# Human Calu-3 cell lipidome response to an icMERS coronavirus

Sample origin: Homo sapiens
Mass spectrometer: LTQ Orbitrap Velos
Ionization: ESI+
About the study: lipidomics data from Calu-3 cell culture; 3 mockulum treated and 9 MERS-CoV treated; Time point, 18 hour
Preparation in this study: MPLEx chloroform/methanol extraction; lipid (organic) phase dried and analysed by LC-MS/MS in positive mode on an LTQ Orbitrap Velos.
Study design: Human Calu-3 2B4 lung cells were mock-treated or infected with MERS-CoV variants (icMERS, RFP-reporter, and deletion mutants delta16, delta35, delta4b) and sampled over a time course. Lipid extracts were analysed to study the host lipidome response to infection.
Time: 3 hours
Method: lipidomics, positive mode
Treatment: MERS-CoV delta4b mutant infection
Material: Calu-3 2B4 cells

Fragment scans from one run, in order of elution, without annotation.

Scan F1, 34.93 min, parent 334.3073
331.3203;9
325.3460;9
316.3203;100
278.1674;15
275.2411;12
274.2992;29
222.1736;16
218.1608;9
150.9301;8
137.0094;10

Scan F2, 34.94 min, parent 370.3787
353.0437;4
352.3572;11
329.0077;9
310.9975;7
268.9506;7
195.0363;100
116.9681;12

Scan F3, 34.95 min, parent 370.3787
355.0815;40
353.1195;21
352.3342;100
335.3784;8
334.2860;14
328.9423;51
295.1249;11
269.0392;5
195.0695;8
124.0800;9

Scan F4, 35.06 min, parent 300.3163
283.2173;100
282.1971;85
265.2901;20
264.1027;29
258.1234;33
254.1051;14
244.2793;26
240.1702;44
202.2044;16
83.0230;16

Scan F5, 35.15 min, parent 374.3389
358.0582;33
357.2942;100
356.3126;59
339.2059;13
319.2005;12
318.3101;10
315.1595;11
288.9370;12
288.1714;12
176.9722;11

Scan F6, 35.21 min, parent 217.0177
200.0973;8
199.0543;51
175.9902;20
173.0272;54
161.0852;6
157.0268;100
154.9635;40
147.0946;12
129.0858;7
111.1212;7

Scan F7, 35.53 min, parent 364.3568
364.3601;100
347.3463;29
346.2359;19
334.3862;12
282.2376;42
265.2539;16
252.2838;9
247.2669;21
196.0999;11
100.0151;49

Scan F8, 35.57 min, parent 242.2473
232.7701;14
225.0902;100
224.2176;88
214.2593;7
207.1067;15
206.2317;11
182.0395;38
178.2274;7
139.9748;10
116.1112;9

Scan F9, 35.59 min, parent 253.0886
236.1510;22
235.1352;100
217.2042;21
210.9725;63
207.1320;10
196.1452;19
194.9599;46
193.0247;34
168.9914;9
59.0822;23

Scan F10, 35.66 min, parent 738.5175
186.0778;11
185.0770;26
184.0734;100

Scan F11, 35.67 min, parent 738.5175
185.9603;13
184.9399;27
183.9343;100

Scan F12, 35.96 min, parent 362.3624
345.3157;100
265.9920;42
128.9532;79
104.9927;56

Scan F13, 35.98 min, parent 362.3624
346.2133;14
345.2826;100
344.3960;57
327.2950;22
320.1597;12
319.0834;19
305.2420;10
303.1703;19
280.3015;10
270.3135;11

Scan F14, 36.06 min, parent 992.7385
645.4888;100
627.4771;93
535.3707;35
533.3768;23
517.3780;26
515.3791;28
351.2193;35
333.1564;23
295.2150;55
277.2062;56

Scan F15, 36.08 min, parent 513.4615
496.4077;87
495.2665;100
477.4300;15
455.5140;20
454.8570;21
453.3472;10
451.4861;10
439.1717;12
423.3735;8
387.3831;16

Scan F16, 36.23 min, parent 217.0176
199.0670;65
175.9816;24
175.0402;8
173.0150;67
157.8799;26
157.0200;100
155.0590;43
143.0045;7
132.9274;7
114.0673;7

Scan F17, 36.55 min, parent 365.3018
348.3170;13
347.2885;100
329.3817;13
319.2929;22
281.2041;23
267.1771;12
253.2913;11
239.2422;14
225.1625;15
207.0756;11

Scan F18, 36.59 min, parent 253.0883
236.2114;32
235.2566;100
217.2173;20
211.0342;77
207.2100;12
195.0438;59
193.0150;47
138.1200;15
137.1352;16
59.0265;25

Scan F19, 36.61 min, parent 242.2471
225.0782;79
224.1303;100
207.2066;13
200.1484;13
184.1633;13
183.0553;15
182.1287;41
169.0958;18
124.0384;10
88.0975;12

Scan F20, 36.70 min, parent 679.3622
621.3089;14
521.3039;6
362.8258;5
267.2149;6
262.2533;100
184.0733;55
133.0863;7
128.9540;14
117.8625;6
101.0218;5

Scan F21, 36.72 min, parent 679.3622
662.5446;65
661.6314;100
660.6539;11
644.4990;13
626.5622;9
621.5866;14
619.8187;9
619.1640;22
617.5049;10
183.9789;14

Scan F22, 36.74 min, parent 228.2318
211.1171;80
210.2422;100
205.7717;13
200.1814;13
193.2346;25
192.1590;21
184.2130;14
175.2052;20
168.0984;49
128.0380;26

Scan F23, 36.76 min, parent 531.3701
514.4388;29
513.3314;100
496.5523;13
488.4281;20
487.3867;14
471.2883;35
459.4462;12
458.3965;18
446.1385;17
443.3141;10

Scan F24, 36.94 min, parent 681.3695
664.5894;7
663.6429;18
662.8242;10
639.6205;5
638.7770;4
623.4102;7
622.3856;47
621.3447;100
596.2520;6
583.5123;5

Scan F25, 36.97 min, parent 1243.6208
623.4005;60
622.4088;100
621.4225;77
566.4124;4
509.3908;3

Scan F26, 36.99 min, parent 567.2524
511.2389;100
510.2780;52
509.2922;7
455.1931;4
454.1895;5
337.1865;8
336.1819;8
335.2049;5
273.1905;4
272.1880;5

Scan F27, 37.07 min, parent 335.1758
317.3429;5
281.1311;8
279.0921;100
277.1064;12
271.1756;29
243.1337;44
222.9964;27
215.0959;9
213.1533;7
204.9602;4

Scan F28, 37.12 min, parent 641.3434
624.4343;100
623.4653;15
585.3898;6
583.5319;5

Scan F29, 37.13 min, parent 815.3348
767.1166;5
680.4294;6
505.2325;13
431.2157;21
418.7357;5
252.0715;6
195.0363;82
185.0770;10
184.0734;100
116.9681;21

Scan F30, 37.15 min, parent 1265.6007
645.2987;60
644.2963;100
643.2928;54

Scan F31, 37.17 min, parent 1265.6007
645.3472;60
644.3616;100
643.3655;59

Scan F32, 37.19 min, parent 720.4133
621.4186;100
184.0072;9

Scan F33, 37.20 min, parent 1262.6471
1226.4371;8
1201.5657;14
1180.3762;9
1150.3070;10
1086.0609;15
957.1387;9
952.6506;28
951.8163;100
950.9801;13
947.3843;7

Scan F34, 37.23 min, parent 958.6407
621.3105;93
565.2488;20
509.1857;100
453.1237;25
433.1545;9
335.1771;19
279.1145;24
271.2064;18
223.0525;16
215.1424;6

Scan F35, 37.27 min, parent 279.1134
261.2556;9
225.0673;4
223.0718;100
221.1772;3
215.1548;35
205.0271;20
197.2241;4
193.0270;5
187.1091;7
159.1053;5

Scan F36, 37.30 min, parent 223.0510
207.0038;7
205.1024;100
195.1095;4
183.0609;9
179.0889;4
177.2096;6
159.0287;50
157.1773;5
142.9474;14
141.0233;5

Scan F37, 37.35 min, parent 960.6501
623.3506;87
622.3825;100
621.3700;38

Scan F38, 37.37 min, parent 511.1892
511.1915;100
455.1292;34
454.1264;47
453.1223;7
398.0630;6
280.1183;13
279.1145;9
225.0575;8
224.0556;30
223.0523;33

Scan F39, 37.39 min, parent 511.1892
455.1603;50
454.1877;100
453.2417;19
398.1105;5
280.1248;8
279.1050;5
224.0253;10
223.0258;12

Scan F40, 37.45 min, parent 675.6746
514.1130;4
453.1024;3
338.3413;28
321.3147;15
303.3036;10
198.0928;3
186.0786;8
185.0775;24
184.0734;100
95.0851;5

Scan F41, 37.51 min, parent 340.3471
323.2912;100
322.3171;20
305.2946;50
304.2788;10
303.2673;3
284.2855;3
241.2766;4

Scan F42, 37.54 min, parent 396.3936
241.0628;27
239.0469;4
223.0521;100
205.0415;6
175.0154;6
159.0807;13
143.0856;3
141.0700;3

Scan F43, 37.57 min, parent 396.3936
379.3353;13
378.3481;34
360.3246;5
337.2350;4
336.3326;4
324.4016;5
306.3584;6
284.3382;13
240.9805;14
223.0018;100

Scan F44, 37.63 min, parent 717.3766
663.7354;6
569.3008;7
219.1744;100
217.1598;16
210.9910;7
184.0732;41
177.0907;12
163.1106;9
128.9533;16
97.0763;9

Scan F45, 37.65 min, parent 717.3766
700.4764;100
699.5563;70
698.9006;29
662.2499;77
661.1743;50
619.6355;26
482.2877;47
219.1352;71
217.0764;36
184.0247;28

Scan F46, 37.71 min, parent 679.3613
662.5103;99
661.5882;100
660.4508;14
640.5054;18
623.3747;17
622.1420;14
621.3672;53
619.4244;33
381.3792;24
341.4103;15

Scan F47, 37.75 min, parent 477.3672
460.3491;41
459.4398;100
458.6586;14
435.4719;7
431.4443;13
421.3948;8
419.4198;16
418.2925;8
417.3490;23
393.2010;12

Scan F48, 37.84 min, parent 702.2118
685.6117;18
684.5952;20
667.2019;60
445.1441;100
429.0832;74
371.0598;52
364.2450;18
355.0582;46
297.0656;18
222.9495;16

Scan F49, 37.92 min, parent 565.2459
548.4883;4
547.5266;10
546.6478;4
509.2390;100
453.2325;8
335.1780;16
279.1923;6
271.1950;11
215.1643;5

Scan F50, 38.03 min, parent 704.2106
686.5646;33
685.6821;25
669.2455;46
668.5117;21
645.7700;30
644.6577;23
447.1086;69
445.2161;23
431.1661;41
183.9637;100

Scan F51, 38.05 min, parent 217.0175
200.0003;7
199.0579;65
189.1893;9
176.1127;13
175.0595;16
173.1405;48
158.0387;9
157.1295;100
155.0114;48
147.1726;9

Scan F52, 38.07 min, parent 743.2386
725.6149;47
724.6625;32
700.4971;29
699.4158;85
685.3760;73
684.5825;53
683.6037;100
645.6446;16
602.5732;20
184.0993;21

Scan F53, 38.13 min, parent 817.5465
800.7593;3
688.3741;15
632.4381;95
631.7790;12
576.3242;100
507.3262;3
479.3762;4
219.1291;12

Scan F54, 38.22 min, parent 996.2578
979.3671;5
640.2922;39
622.3187;100
621.2570;3
340.0727;11

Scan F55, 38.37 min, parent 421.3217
404.2727;16
403.4212;100
295.1983;30
294.2488;26
277.0479;69
276.1195;59
275.0765;29
129.0934;19
128.0835;56
127.0385;55

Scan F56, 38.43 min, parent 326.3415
318.2286;14
309.2100;59
308.2155;100
284.1839;39
268.1411;24
267.1585;34
266.0918;41
250.9905;89
183.1013;15
174.9744;19

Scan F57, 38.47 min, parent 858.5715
841.7560;46
840.7916;34
798.4031;32
774.3458;52
773.3749;32
771.6577;78
673.6872;100
659.8069;69
516.5026;60
239.0516;28

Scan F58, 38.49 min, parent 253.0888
236.2097;17
235.1495;100
210.9736;52
207.2068;5
196.2454;12
195.0300;28
192.9623;37
151.1409;6
138.1044;6
59.0168;13

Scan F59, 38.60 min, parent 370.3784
362.2087;7
353.2976;23
352.4059;100
329.0001;45
314.3333;15
313.3731;8
311.0415;10
300.3234;14
195.0626;11
109.1143;8

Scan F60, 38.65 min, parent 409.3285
392.4469;13
391.3783;100
374.4039;5
373.4273;20
363.2792;6
349.2467;12
343.3770;10
327.0636;4
157.0531;4
151.1741;6

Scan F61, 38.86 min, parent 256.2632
239.2482;73
238.2046;100
220.1464;30
214.9586;8
213.9519;10
196.1496;12
130.1608;9
116.0871;15
102.1189;12
88.0549;12

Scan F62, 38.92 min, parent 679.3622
662.5799;84
661.7016;100
660.9536;39
643.5050;16
637.1888;23
621.1165;45
619.6252;26
618.8367;23
491.3766;16
441.4152;28

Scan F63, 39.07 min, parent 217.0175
199.0834;44
198.1530;5
175.9552;14
175.1086;19
173.9894;6
173.0772;39
157.0853;100
155.0178;44
123.1026;5
115.0298;8

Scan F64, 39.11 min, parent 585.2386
568.2996;100
567.5643;36
566.1873;4
340.0314;31
211.1760;39

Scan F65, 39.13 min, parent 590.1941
573.5186;100
572.4837;48
571.5547;26
555.6478;6
532.3306;9
531.2383;7
530.1819;14
505.2288;9
473.7399;5
291.2074;6

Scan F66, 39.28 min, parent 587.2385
570.2630;100
569.4310;42
529.1048;6
527.5693;7
474.4565;6
342.0192;14
341.1968;6
339.9929;6
213.2490;5
211.2166;20

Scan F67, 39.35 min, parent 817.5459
800.7523;37
799.7851;40
744.6365;58
743.9873;19
688.5531;99
632.6360;41
576.4651;14
481.3364;22
479.2672;100
459.3146;88

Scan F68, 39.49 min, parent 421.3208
404.2981;26
403.2910;100
295.1751;34
294.1791;17
277.2075;73
276.1240;47
275.0485;42
128.1195;33
127.0599;56
85.1149;25

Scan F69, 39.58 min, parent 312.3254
295.3047;20
294.2144;100
277.1980;24
276.2567;21
254.1118;11
253.2088;17
252.1905;17
168.0253;8
128.9689;8
123.0590;8

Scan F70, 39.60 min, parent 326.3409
309.2614;22
308.2599;100
298.3736;12
284.1101;6
272.2884;11
268.2610;8
267.0925;19
266.1930;24
251.0266;36
175.0651;7

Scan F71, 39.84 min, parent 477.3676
460.3916;33
459.4787;100
458.7614;18
442.4711;6
431.4665;9
419.4713;12
417.2796;19
415.4719;6
405.4312;8
321.2637;7

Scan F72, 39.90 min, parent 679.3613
662.5359;100
661.6691;93
660.9012;37
623.5152;34
621.6308;42
619.6278;47
619.0011;32
595.2125;24
594.1191;30
547.7044;30

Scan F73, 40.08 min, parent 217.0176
199.1383;66
175.1182;13
173.1306;73
161.1813;12
158.0120;7
157.0521;100
155.1261;50
147.1369;6
114.9882;9
111.0590;7

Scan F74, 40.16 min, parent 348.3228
331.3083;29
330.3433;100
312.6615;14
306.1679;19
302.2403;12
288.2370;19
273.0157;11
262.2267;10
230.2800;12
175.1232;10

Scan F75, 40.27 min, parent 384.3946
367.3009;54
366.3148;100
356.4112;9
338.3278;9
337.2960;28
326.1561;8
324.2155;9
310.2924;9
175.0342;25
103.0471;36

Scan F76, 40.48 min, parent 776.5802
759.5734;3
758.5812;54
614.4605;5
591.5411;22
577.5092;13
183.9588;100

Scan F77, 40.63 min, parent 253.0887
236.2516;12
235.1714;100
217.2440;11
211.0085;34
196.0999;17
195.0272;42
192.9464;33
177.2285;8
151.0536;8
138.1161;12

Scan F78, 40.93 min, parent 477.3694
459.4297;52
405.3251;38
352.0114;26
350.2718;27
318.7822;28
222.1716;28
128.9536;100
115.0407;25
94.0530;23

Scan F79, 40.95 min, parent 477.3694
468.7153;3
460.4676;37
459.4648;100
458.4825;6
419.4070;12
417.5128;11
392.0600;3
377.1779;3
247.2552;3
165.1869;4

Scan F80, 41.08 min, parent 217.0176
199.1337;38
176.1048;12
175.1342;10
173.0541;42
158.0348;18
157.1549;100
155.0416;61
115.0582;6
113.9571;5
111.0971;10

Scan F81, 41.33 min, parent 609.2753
592.5239;9
591.5827;8
551.5467;7
371.0489;100
355.0364;4

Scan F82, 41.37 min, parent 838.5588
820.6846;43
806.9990;8
780.7220;17
779.5600;39
754.2941;9
751.6447;9
740.8868;8
653.6782;100
509.2672;41
437.2956;14

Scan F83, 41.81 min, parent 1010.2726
993.0222;4
654.2100;40
636.2036;100
339.9656;13

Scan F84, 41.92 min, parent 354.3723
337.3290;57
336.3384;31
322.3745;8
319.3554;13
318.2954;7
294.2601;5
284.3297;22
175.0723;59
164.0870;5
103.0332;100

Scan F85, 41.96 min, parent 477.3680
460.3296;52
459.4288;100
441.4367;10
435.3747;9
418.3891;12
417.3242;30
405.4728;16
403.2922;11
392.0618;8
335.3925;9

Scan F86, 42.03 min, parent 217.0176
200.1219;5
199.0582;50
189.1917;9
176.0542;10
175.0653;8
173.0777;47
158.0031;12
157.0162;100
155.1098;27
111.0932;9

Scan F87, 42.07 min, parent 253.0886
236.1976;29
217.1806;35
211.0393;81
196.2451;33
195.0319;100
192.9769;64
169.0428;15
151.1914;12
138.1085;20
59.0803;35

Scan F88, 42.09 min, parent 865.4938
847.4729;4
527.2195;5
510.2399;17
509.2409;100
464.3061;5
463.2444;48

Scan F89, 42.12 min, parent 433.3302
415.2867;4
307.1945;32
293.1976;31
289.1172;100
275.1059;85
148.9829;14
141.0635;87
127.0599;74
99.0400;22
85.0488;51

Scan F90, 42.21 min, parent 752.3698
643.2686;4
607.4750;4
389.2993;5
388.7232;5
335.3676;5
277.2176;5
263.0520;5
184.0733;100
151.8898;5
133.0851;5

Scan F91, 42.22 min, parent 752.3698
735.4833;59
734.4759;100
717.6089;21
693.5763;34
691.1003;25
667.2292;31
611.6442;24
392.4423;32
361.3459;22
184.1113;71

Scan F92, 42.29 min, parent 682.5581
665.6024;7
664.6584;6
520.5641;43
503.5043;5
502.5512;100
490.5940;5
364.2871;7
265.3231;4
264.2180;85
256.3138;5

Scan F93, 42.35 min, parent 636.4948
619.4825;5
618.5446;10
581.2949;18
183.9606;100

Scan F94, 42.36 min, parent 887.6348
836.5743;5
667.8660;6
638.3086;5
542.4537;5
522.9630;5
509.2043;100
463.2204;92
455.3134;27
315.0668;6
122.1504;5

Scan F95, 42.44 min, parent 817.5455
805.3484;6
677.4169;7
505.2324;20
433.2322;100
385.2726;9
313.2733;18
241.8011;7
195.0020;8
184.0734;73
129.9880;7

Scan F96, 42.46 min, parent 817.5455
817.5505;100
799.5555;67
772.6392;22
645.6599;19
632.5601;48
576.4486;21
505.3298;52
487.3456;14
433.3181;97
184.0468;14

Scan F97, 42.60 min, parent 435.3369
417.3671;100
291.1657;59
290.2111;34
289.2678;27
277.1487;47
276.1697;52
142.1009;42
141.1790;46
127.0984;43
85.0969;29

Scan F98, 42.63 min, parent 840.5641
823.7626;23
822.6855;54
782.7231;51
755.6488;21
655.6777;80
633.8571;14
511.3295;17
485.2823;100
463.3811;60
437.3525;25

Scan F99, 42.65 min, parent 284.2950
267.2247;100
266.2162;49
249.2198;49
248.2292;27
247.2231;4
164.0975;4
150.0364;3
111.1195;3

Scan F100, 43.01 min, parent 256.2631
239.1820;59
238.1640;100
221.2218;57
220.2134;56
196.1681;32
182.0307;12
171.0383;16
137.0388;10
116.0328;10
102.0960;35
